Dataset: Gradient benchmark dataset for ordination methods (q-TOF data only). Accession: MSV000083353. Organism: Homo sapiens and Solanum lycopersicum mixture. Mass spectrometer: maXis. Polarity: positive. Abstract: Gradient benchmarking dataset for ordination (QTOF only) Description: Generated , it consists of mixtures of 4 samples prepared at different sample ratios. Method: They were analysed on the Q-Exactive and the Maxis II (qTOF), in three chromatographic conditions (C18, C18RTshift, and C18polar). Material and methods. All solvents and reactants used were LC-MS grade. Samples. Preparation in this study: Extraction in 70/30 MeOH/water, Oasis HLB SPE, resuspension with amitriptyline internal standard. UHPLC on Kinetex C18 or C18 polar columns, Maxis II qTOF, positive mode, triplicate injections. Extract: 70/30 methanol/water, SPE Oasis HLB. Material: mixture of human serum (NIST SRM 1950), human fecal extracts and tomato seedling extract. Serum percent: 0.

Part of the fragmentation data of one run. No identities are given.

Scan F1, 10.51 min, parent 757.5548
401.2655 -- 100, 402.2692 -- 25, 379.2811 -- 22, 380.2853 -- 6, 403.2727 -- 3

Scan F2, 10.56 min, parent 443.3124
165.0904 -- 100, 203.1083 -- 16, 149.0965 -- 13, 443.3153 -- 12, 166.0934 -- 8, 189.0915 -- 7, 137.0967 -- 6, 177.0912 -- 6, 427.3564 -- 5

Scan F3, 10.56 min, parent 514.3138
372.2530 -- 100, 178.0503 -- 93, 412.2845 -- 81, 160.0389 -- 65, 238.0700 -- 54, 354.2420 -- 42, 134.0606 -- 36, 373.2535 -- 26, 196.0602 -- 22, 413.2833 -- 21, 394.2732 -- 20, 454.2963 -- 13, 355.2443 -- 13, 242.1209 -- 11, 220.0564 -- 10, 260.1263 -- 10, 436.2827 -- 10, 121.0998 -- 9

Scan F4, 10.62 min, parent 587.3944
209.1189 -- 100, 218.1244 -- 42, 375.2199 -- 33, 357.2092 -- 21, 398.2552 -- 15, 399.2208 -- 14, 398.7596 -- 13, 113.0595 -- 13, 417.2289 -- 11, 188.1138 -- 9, 376.2245 -- 9, 219.0157 -- 7, 361.2069 -- 7, 333.2102 -- 6, 98.9743 -- 6, 358.2148 -- 5, 197.1197 -- 5, 301.2509 -- 5

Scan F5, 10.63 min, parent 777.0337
401.2656 -- 100, 398.2579 -- 18, 402.2687 -- 15, 398.7595 -- 9, 209.1194 -- 8, 218.1248 -- 5

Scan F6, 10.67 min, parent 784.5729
401.2654 -- 100, 402.2690 -- 45, 405.2969 -- 26, 403.2721 -- 16, 406.3005 -- 6

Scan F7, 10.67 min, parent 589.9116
209.1192 -- 100, 375.2216 -- 45, 218.1247 -- 30, 357.2087 -- 27, 399.2232 -- 24, 398.2545 -- 22, 417.2285 -- 20, 113.0594 -- 18, 376.2234 -- 16, 333.2076 -- 13, 361.2032 -- 12, 398.7631 -- 11, 181.1246 -- 10, 219.0158 -- 10, 188.1134 -- 8, 177.0063 -- 7, 201.0071 -- 7, 358.2091 -- 6

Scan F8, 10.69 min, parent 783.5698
401.2652 -- 100, 402.2687 -- 49, 405.2965 -- 20, 403.2714 -- 9, 406.3003 -- 4

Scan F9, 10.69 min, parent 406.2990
406.3012 -- 100, 167.0331 -- 29, 197.0065 -- 18, 346.2844 -- 18, 373.1866 -- 17, 177.0198 -- 17, 189.0174 -- 16, 213.0419 -- 15, 167.0019 -- 15, 121.0997 -- 14, 158.9748 -- 14, 180.0128 -- 14, 119.0813 -- 14, 348.1821 -- 14, 404.2804 -- 14, 223.0265 -- 13, 205.0600 -- 13, 187.0066 -- 12

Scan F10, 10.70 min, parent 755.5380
401.2654 -- 100, 377.2658 -- 30, 402.2691 -- 26, 378.2677 -- 8, 403.2732 -- 3

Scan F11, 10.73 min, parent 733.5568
379.2805 -- 100, 377.2658 -- 55, 378.2690 -- 15, 380.2834 -- 13, 179.0495 -- 7, 308.0924 -- 7, 165.0891 -- 5, 375.2495 -- 4

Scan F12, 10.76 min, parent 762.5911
405.2971 -- 100, 379.2812 -- 47, 406.3001 -- 29, 380.2842 -- 12, 377.2649 -- 8, 402.2682 -- 5, 407.3029 -- 4, 403.2723 -- 4, 401.2664 -- 4
